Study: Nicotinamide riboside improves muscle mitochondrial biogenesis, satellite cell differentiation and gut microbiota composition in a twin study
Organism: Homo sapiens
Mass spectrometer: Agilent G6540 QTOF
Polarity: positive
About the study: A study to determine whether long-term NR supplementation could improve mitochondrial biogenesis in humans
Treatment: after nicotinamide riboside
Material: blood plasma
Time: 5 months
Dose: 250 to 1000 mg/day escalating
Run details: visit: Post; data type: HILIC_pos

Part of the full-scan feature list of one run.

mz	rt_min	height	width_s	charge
203.064	10.24	3.7e2	6	-
225.133	10.26	6.2e2	6	-
239.083	10.27	7.2e2	7	-
157.134	10.27	3.7e2	10	-
123.084	10.28	5.1e2	7	-
225.130	10.29	6.7e2	27	-
182.139	10.29	4.1e2	6	-
89.060	10.30	5.2e2	5	-
322.282	10.30	4.1e2	6	-
90.935	10.30	3.7e2	19	-
212.148	10.31	1.1e3	22	-
178.107	10.31	7.2e2	9	-
350.326	10.31	4.6e2	15	-
369.384	10.32	5.2e2	12	-
565.564	10.32	4.2e2	3	-
281.196	10.33	7.1e2	15	-
124.039	10.33	4.9e2	9	-
392.288	10.34	2.1e3	107	-
316.320	10.34	5.2e2	4	-
146.080	10.34	4.6e2	13	-
112.039	10.35	6.7e2	7	-
366.372	10.35	3.9e2	9	-
227.174	10.36	6.9e2	7	-
279.159	10.36	6.4e2	24	-
125.071	10.36	4.9e2	6	-
384.401	10.37	8.9e2	16	-
340.350	10.37	5.2e2	13	-
157.170	10.37	4.4e2	6	-
103.050	10.37	4.3e2	25	-
419.313	10.37	4.0e2	3	-
273.252	10.39	3.8e2	4	-
322.287	10.40	4.9e2	15	-
298.222	10.40	3.8e2	8	-
384.349	10.41	7.0e2	5	-
195.185	10.43	6.4e2	9	-
203.064	10.43	5.9e2	6	-
196.153	10.43	5.5e2	7	-
234.999	10.43	4.1e2	16	-
178.122	10.43	3.8e2	8	-
208.134	10.44	7.9e2	17	-
111.055	10.44	6.2e2	19	-
196.126	10.44	5.4e2	23	-
288.289	10.45	1.2e3	21	-
149.023	10.45	1.1e3	27	-
128.107	10.45	4.7e2	5	-
214.253	10.45	3.8e2	7	-
177.956	10.47	5.1e2	6	-
369.384	10.47	4.4e2	19	-
358.090	10.47	3.7e2	4	-
109.076	10.48	1.4e3	27	-
325.200	10.48	5.1e2	17	-
209.138	10.49	9.2e2	9	-
422.327	10.49	4.3e2	12	-
218.985	10.49	4.0e2	5	-
267.181	10.49	3.9e2	9	-
165.112	10.50	8.4e2	17	-
123.084	10.50	6.5e2	8	-
141.067	10.50	4.5e2	9	-
179.127	10.51	9.6e2	12	-
129.102	10.51	7.0e2	26	-
237.234	10.51	6.5e2	7	-
199.142	10.51	6.1e2	9	-
227.155	10.51	4.1e2	7	-
395.165	10.52	4.7e2	2	-
150.112	10.53	7.9e2	26	-
237.232	10.53	7.6e2	7	-
90.935	10.53	6.5e2	4	-
322.283	10.53	4.2e2	6	-
229.198	10.54	6.5e2	14	-
240.180	10.54	3.8e2	7	-
239.149	10.55	1.1e3	46	-
393.290	10.55	4.9e2	15	-
193.929	10.56	4.5e2	6	-
273.253	10.56	3.9e2	6	-
382.380	10.57	1.1e3	12	-
177.957	10.57	5.9e2	7	-
312.363	10.57	4.4e2	7	-
237.170	10.58	1.5e3	27	-
143.117	10.58	5.4e2	13	-
139.123	10.59	1.0e3	12	-
310.230	10.59	4.7e2	13	-
223.155	10.60	1.3e3	24	-
89.060	10.60	6.1e2	20	-
227.175	10.60	5.4e2	4	-
178.106	10.60	4.1e2	6	-
435.322	10.61	1.0e3	26	-
256.176	10.61	6.8e2	4	-
193.143	10.62	1.1e3	29	-
309.227	10.62	9.3e2	24	-
237.234	10.62	5.8e2	7	-
153.102	10.62	4.2e2	5	-
279.156	10.62	4.0e2	6	-
295.212	10.63	1.4e3	20	-
142.098	10.63	8.4e2	7	-
152.100	10.63	5.7e2	16	-
182.138	10.63	5.0e2	22	-
196.152	10.63	4.7e2	10	-
169.096	10.63	4.6e2	4	-
279.162	10.64	4.9e2	7	-
372.345	10.64	4.2e2	13	-
168.123	10.65	1.7e3	22	-
123.055	10.65	7.6e2	9	-
208.133	10.65	7.1e2	7	-
496.421	10.65	5.8e2	6	-
358.368	10.65	4.2e2	9	-
398.370	10.65	4.0e2	9	-
364.341	10.66	5.9e2	4	-
240.180	10.66	4.5e2	4	-
210.161	10.66	4.3e2	3	-
251.186	10.67	1.0e3	29	-
199.129	10.67	9.0e2	4	-
267.181	10.67	4.0e2	5	-
209.138	10.68	8.7e2	9	-
281.196	10.68	8.1e2	5	-
155.082	10.68	5.0e2	21	-
114.091	10.68	4.2e2	7	-
708.510	10.69	2.0e3	5	1
111.091	10.69	3.7e2	12	-
707.490	10.70	9.9e2	4	-
694.495	10.70	4.7e2	7	-
133.087	10.70	4.0e2	4	-
582.587	10.70	3.9e2	6	-
146.081	10.71	4.2e2	7	-
780.633	10.71	4.2e2	8	-
172.956	10.73	6.3e2	8	-
593.597	10.73	5.4e2	6	-
145.985	10.73	4.0e2	15	-
522.600	10.74	7.0e2	4	-
756.635	10.74	5.0e2	7	-
728.604	10.74	5.0e2	4	-
743.622	10.74	4.2e2	4	-
235.002	10.75	5.0e2	9	-
742.617	10.75	4.2e2	4	-
193.929	10.76	4.4e2	12	-
513.424	10.76	4.0e2	5	-
64.015	10.80	8.4e2	8	-
372.274	10.80	4.7e2	6	-
213.147	10.80	4.0e2	3	-
395.359	10.81	4.4e2	10	-
243.286	10.81	3.9e2	10	-
223.988	10.82	5.1e2	10	-
214.181	10.84	5.2e2	12	-
150.127	10.84	4.5e2	9	-
700.626	10.85	8.0e2	8	1
683.602	10.85	6.7e2	7	1
874.783	10.85	5.0e2	7	1
768.701	10.85	4.0e2	5	-
263.083	10.85	3.8e2	6	-
226.181	10.86	6.7e2	10	-
848.769	10.86	4.0e2	10	-
822.752	10.87	4.5e2	9	-
810.751	10.87	4.2e2	8	-
391.344	10.88	5.4e2	6	-
820.737	10.88	4.8e2	9	-
849.772	10.88	4.3e2	6	-
142.097	10.88	4.2e2	9	-
123.055	10.89	6.5e2	7	-
796.738	10.89	5.6e2	6	-
385.352	10.89	5.0e2	8	-
243.208	10.90	4.7e2	7	-
902.815	10.90	4.6e2	10	-
850.782	10.90	4.5e2	5	-
161.070	10.90	3.8e2	12	-
347.315	10.91	5.8e2	6	-
112.040	10.91	5.1e2	9	-
279.161	10.91	4.5e2	11	-
62.929	10.91	3.8e2	5	-
111.055	10.92	4.5e2	9	-
600.471	10.93	8.2e2	8	-
107.070	10.93	5.9e2	21	-
364.307	10.93	4.6e2	6	-
903.818	10.93	4.2e2	7	-
297.245	10.94	7.4e2	3	-
392.288	10.95	5.9e2	5	-
152.119	10.95	5.1e2	5	-
876.797	10.95	4.5e2	12	1
824.765	10.95	3.8e2	12	-
234.221	10.96	4.7e2	6	-
243.286	10.97	5.8e2	5	-
169.085	10.97	4.8e2	4	-
676.673	10.98	6.1e2	15	-
251.185	10.99	4.9e2	7	-
124.039	10.99	4.6e2	29	-
208.168	10.99	4.4e2	10	-
746.560	10.99	3.9e2	20	-
557.447	11.00	5.7e2	12	-
279.158	11.00	5.7e2	13	-
586.466	11.00	3.8e2	4	-
211.170	11.00	3.7e2	13	-
508.543	11.00	3.7e2	4	-
498.396	11.01	5.8e2	9	-
209.156	11.01	4.5e2	2	-
344.229	11.01	4.4e2	7	-
172.168	11.01	4.3e2	7	-
218.077	11.01	4.2e2	2	-
341.130	11.02	4.4e2	8	-
313.329	11.02	4.3e2	23	-
116.070	11.02	4.1e2	8	-
277.200	11.03	9.2e2	9	-
114.056	11.03	4.8e2	15	-
440.374	11.03	3.9e2	4	-
243.288	11.04	9.1e2	5	-
325.200	11.04	7.1e2	7	-
440.383	11.04	4.7e2	7	-
206.189	11.05	4.7e2	12	-
199.132	11.06	6.6e2	3	-
547.400	11.06	4.8e2	18	-
372.350	11.06	4.4e2	6	-
152.101	11.06	3.9e2	4	-
497.424	11.07	1.0e3	19	-
216.195	11.07	5.8e2	7	-
311.189	11.07	4.0e2	5	-
178.158	11.08	5.8e2	9	-
585.475	11.08	5.4e2	10	-
454.374	11.08	4.8e2	6	-
605.387	11.09	1.2e3	15	-
214.181	11.09	9.5e2	26	-
365.345	11.09	7.5e2	3	-
462.320	11.09	4.9e2	15	-
306.278	11.09	4.5e2	9	-
255.205	11.09	4.4e2	9	-
206.191	11.09	4.1e2	4	-
294.209	11.09	3.7e2	4	-
131.081	11.09	3.7e2	5	-
283.176	11.10	5.4e2	15	-
229.199	11.11	1.2e3	17	-
196.127	11.11	6.0e2	2	-
251.183	11.11	5.8e2	5	-
203.064	11.12	1.2e3	54	-
538.538	11.12	7.5e2	42	-
688.518	11.12	6.2e2	45	-
195.187	11.12	4.3e2	4	-
484.398	11.12	4.1e2	7	-
672.531	11.12	3.8e2	10	-
245.194	11.13	7.9e2	6	-
218.077	11.13	7.4e2	10	-
89.060	11.13	7.0e2	14	-
111.055	11.13	4.0e2	4	-
349.291	11.14	4.6e2	21	-
422.350	11.14	4.4e2	6	-
138.102	11.14	3.9e2	12	-
123.095	11.15	9.1e2	10	-
337.326	11.15	6.3e2	17	-
440.357	11.15	4.7e2	4	-
645.491	11.15	3.7e2	5	-
243.209	11.16	5.6e2	4	-
223.218	11.16	4.4e2	6	-
410.346	11.16	4.3e2	5	-
149.071	11.16	4.0e2	14	-
391.342	11.17	9.0e2	26	-
758.571	11.17	7.0e2	4	-
334.308	11.17	6.7e2	23	-
62.929	11.17	6.1e2	8	-
213.146	11.17	6.0e2	17	-
226.122	11.18	6.3e2	10	-
211.170	11.18	6.0e2	6	-
251.188	11.18	5.4e2	4	-
195.183	11.18	5.4e2	10	-
572.467	11.18	4.9e2	4	-
733.551	11.18	3.7e2	7	-
178.124	11.19	4.1e2	7	-
716.548	11.19	4.0e2	16	-
333.300	11.20	1.0e3	43	-
347.316	11.20	7.6e2	16	-
133.077	11.20	4.6e2	14	-
408.332	11.20	4.5e2	20	-
124.039	11.20	3.9e2	7	-
237.232	11.21	7.3e2	39	-
112.039	11.21	5.9e2	14	-
283.283	11.21	4.7e2	10	-
746.564	11.21	4.5e2	10	-
528.435	11.21	4.4e2	6	-
563.470	11.21	4.3e2	3	-
760.580	11.22	4.3e2	38	-
673.529	11.22	4.1e2	5	-
225.125	11.22	3.7e2	6	-
325.202	11.23	7.6e2	20	-
454.378	11.23	4.9e2	7	-
149.023	11.23	4.7e2	6	-
711.210	11.23	3.7e2	9	-
309.298	11.24	1.1e3	7	-
228.230	11.24	6.9e2	10	-
209.161	11.24	6.9e2	7	-
169.086	11.24	5.3e2	12	-
759.573	11.24	3.9e2	22	-
153.138	11.25	4.5e2	10	-
267.171	11.25	4.5e2	13	-
170.118	11.25	4.3e2	5	-
352.323	11.26	6.2e2	10	-
786.604	11.26	3.8e2	9	-
277.199	11.27	7.4e2	16	-
256.263	11.27	6.8e2	28	-
280.239	11.27	4.1e2	5	-
421.350	11.27	3.9e2	7	-
406.203	11.28	4.4e2	9	-
198.187	11.28	4.0e2	7	-
209.164	11.29	7.7e2	7	-
300.203	11.29	7.0e2	15	-
422.347	11.29	6.3e2	18	-
256.227	11.29	6.1e2	7	-
367.376	11.29	5.5e2	20	-
356.075	11.29	5.0e2	10	-
242.213	11.29	4.7e2	12	-
782.570	11.29	4.7e2	30	-
64.015	11.30	7.7e2	5	-
172.169	11.30	6.8e2	12	-
452.357	11.30	4.8e2	8	-
138.102	11.30	4.8e2	12	-
440.377	11.30	4.6e2	5	-
257.224	11.31	8.3e2	9	-
213.145	11.31	7.0e2	6	-
429.341	11.31	6.5e2	13	-
230.175	11.32	5.2e2	12	-
272.258	11.32	4.7e2	12	-
223.989	11.32	4.4e2	12	-
172.097	11.32	4.4e2	12	-
171.149	11.32	4.3e2	5	-
256.172	11.32	4.3e2	7	-
72.044	11.33	9.9e2	4	-
319.284	11.33	6.7e2	21	-
629.502	11.33	4.7e2	20	-
227.173	11.35	1.6e3	25	-
290.284	11.35	8.2e2	4	-
234.098	11.35	5.6e2	15	-
359.095	11.35	5.0e2	4	-
508.546	11.35	4.1e2	4	-
235.132	11.36	4.7e2	15	-
181.170	11.37	6.4e2	7	-
116.071	11.37	5.3e2	5	-
149.023	11.37	4.9e2	4	-
711.208	11.37	4.4e2	24	-
372.275	11.38	9.1e2	23	-
758.569	11.38	7.3e2	12	-
585.476	11.38	6.8e2	48	-
528.424	11.38	6.6e2	21	-
289.293	11.38	6.6e2	20	-
288.253	11.38	5.5e2	34	-
156.138	11.38	4.3e2	6	-
283.280	11.38	4.0e2	7	-
171.147	11.39	4.5e2	5	-
406.198	11.39	4.4e2	8	-
147.057	11.39	4.4e2	7	-
672.523	11.40	7.1e2	12	-
251.156	11.40	6.3e2	6	-
313.329	11.40	4.7e2	10	-
306.280	11.40	4.1e2	4	-
419.318	11.40	3.9e2	6	-
354.336	11.41	7.2e2	35	-
566.569	11.41	6.7e2	15	-
429.337	11.41	6.2e2	3	-
392.289	11.41	5.5e2	16	-
396.328	11.41	4.0e2	22	-
199.130	11.42	1.3e3	15	-
454.369	11.42	7.2e2	10	-
243.133	11.42	7.2e2	10	-
251.185	11.42	6.8e2	6	-
378.325	11.43	9.6e2	31	-
337.326	11.43	9.0e2	26	-
408.329	11.43	5.9e2	7	-
123.055	11.43	5.3e2	13	-
498.400	11.43	4.2e2	5	-
225.123	11.43	4.1e2	7	-
152.118	11.44	8.8e2	4	-
277.199	11.44	8.4e2	7	-
208.169	11.44	5.9e2	22	-
410.347	11.44	5.6e2	8	-
228.233	11.44	5.2e2	7	-
124.039	11.44	4.5e2	6	-
508.543	11.44	4.4e2	13	-
195.185	11.45	7.5e2	4	-
133.076	11.45	5.5e2	6	-
209.163	11.45	5.3e2	6	-
294.251	11.45	4.2e2	12	-
229.199	11.46	1.5e3	18	-
214.182	11.46	7.3e2	9	-
224.130	11.46	6.4e2	23	-
200.165	11.46	5.3e2	21	-
372.271	11.46	5.3e2	10	-
400.306	11.46	3.8e2	10	-
226.179	11.47	1.7e3	38	-
251.154	11.47	5.4e2	4	-
319.289	11.47	5.0e2	9	-
256.229	11.47	4.7e2	6	-
125.071	11.47	3.7e2	10	-
243.207	11.48	8.1e2	30	-
372.347	11.48	6.7e2	37	-
484.379	11.48	4.8e2	4	-
149.023	11.48	4.7e2	2	-
116.070	11.48	4.3e2	4	-
258.212	11.48	4.0e2	5	-
369.346	11.48	3.7e2	6	-
171.102	11.49	6.3e2	7	-
256.171	11.49	4.5e2	5	-
352.325	11.49	4.2e2	4	-
239.083	11.50	1.1e3	10	-
243.136	11.50	5.2e2	4	-
169.089	11.50	4.9e2	8	-
240.196	11.50	4.8e2	5	-
437.374	11.50	4.8e2	20	-
300.288	11.50	4.0e2	12	-
